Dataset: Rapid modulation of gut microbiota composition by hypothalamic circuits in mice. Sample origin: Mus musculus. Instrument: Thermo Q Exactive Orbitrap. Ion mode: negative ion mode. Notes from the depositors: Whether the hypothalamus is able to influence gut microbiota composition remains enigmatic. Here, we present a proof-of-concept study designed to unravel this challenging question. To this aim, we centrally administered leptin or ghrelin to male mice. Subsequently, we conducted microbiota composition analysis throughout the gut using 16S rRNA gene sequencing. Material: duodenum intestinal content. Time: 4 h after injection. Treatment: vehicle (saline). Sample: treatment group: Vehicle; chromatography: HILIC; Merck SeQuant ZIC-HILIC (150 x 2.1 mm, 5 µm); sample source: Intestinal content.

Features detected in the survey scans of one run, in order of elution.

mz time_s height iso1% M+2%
157.052 1906 2.6e4 - -
132.869 1909 9.7e5 - -
228.979 1909 7.4e4 - -
101.983 1909 5.1e4 - -
142.016 1909 3.5e4 - -
180.901 1909 2.9e4 - -
112.005 1909 2.7e4 - -
182.963 1909 2.3e4 - -
146.948 1909 2.2e4 - -
132.993 1912 7.5e5 - -
146.973 1912 5.7e4 - -
236.005 1912 4.9e4 - -
148.045 1912 2.9e4 - -
222.903 1912 2.2e4 - -
216.881 1916 3.2e4 - -
201.802 1916 3.1e4 - -
62.001 1916 2.6e4 - -
189.042 1916 2.5e4 - -
401.291 1916 2.4e4 - -
135.052 1916 2.1e4 - -
353.201 1919 3.7e4 - -
62.993 1919 2.4e4 - -
128.996 1919 2.1e4 - -
90.981 1922 1.3e5 - -
61.986 1922 8.1e4 - -
220.968 1922 2.4e4 - -
291.899 1922 2.4e4 - -
419.011 1922 2.4e4 - -
197.913 1922 2.4e4 - -
94.017 1922 2.4e4 - -
170.047 1922 2.1e4 - -
201.998 1925 2.8e4 - -
173.094 1925 2.6e4 - -
145.016 1925 2.5e4 - -
202.958 1925 2.2e4 - -
175.062 1928 2.5e4 - -
325.239 1928 2.3e4 - -
179.058 1928 2.3e4 - -
146.961 1932 5.6e4 - -
115.041 1932 2.9e4 - -
183.016 1932 2.1e4 - -
183.005 1935 1.5e5 - -
112.983 1935 6.3e4 - -
213.912 1935 3.2e4 - -
162.844 1935 3.1e4 - -
147.021 1935 2.8e4 - -
82.030 1935 2.3e4 - -
168.031 1935 2.3e4 - -
121.945 1938 9.3e5 - -
91.019 1938 3.1e4 - -
185.057 1938 3.0e4 - -
98.908 1938 2.8e4 - -
133.997 1938 2.6e4 - -
382.131 1938 2.6e4 - -
181.901 1938 2.2e4 - -
119.026 1938 2.2e4 - -
138.032 1941 1.2e5 - -
400.279 1941 3.0e4 - -
143.866 1941 2.7e4 - -
190.027 1941 2.6e4 - -
110.987 1941 2.6e4 - -
144.047 1941 2.5e4 - -
140.011 1945 6.7e4 - -
178.844 1945 2.2e4 - -
189.863 1945 2.1e4 - -
199.038 1948 2.4e4 - -
172.099 1948 2.3e4 - -
90.982 1951 1.2e5 - -
86.997 1951 2.8e4 - -
121.945 1954 9.0e5 - -
91.991 1954 4.0e4 - -
205.037 1954 2.1e4 - -
175.062 1954 2.0e4 - -
291.899 1957 2.6e4 - -
184.985 1957 2.4e4 - -
130.042 1957 2.2e4 - -
132.993 1961 7.7e5 - -
109.017 1964 2.5e4 - -
93.009 1967 7.0e5 - -
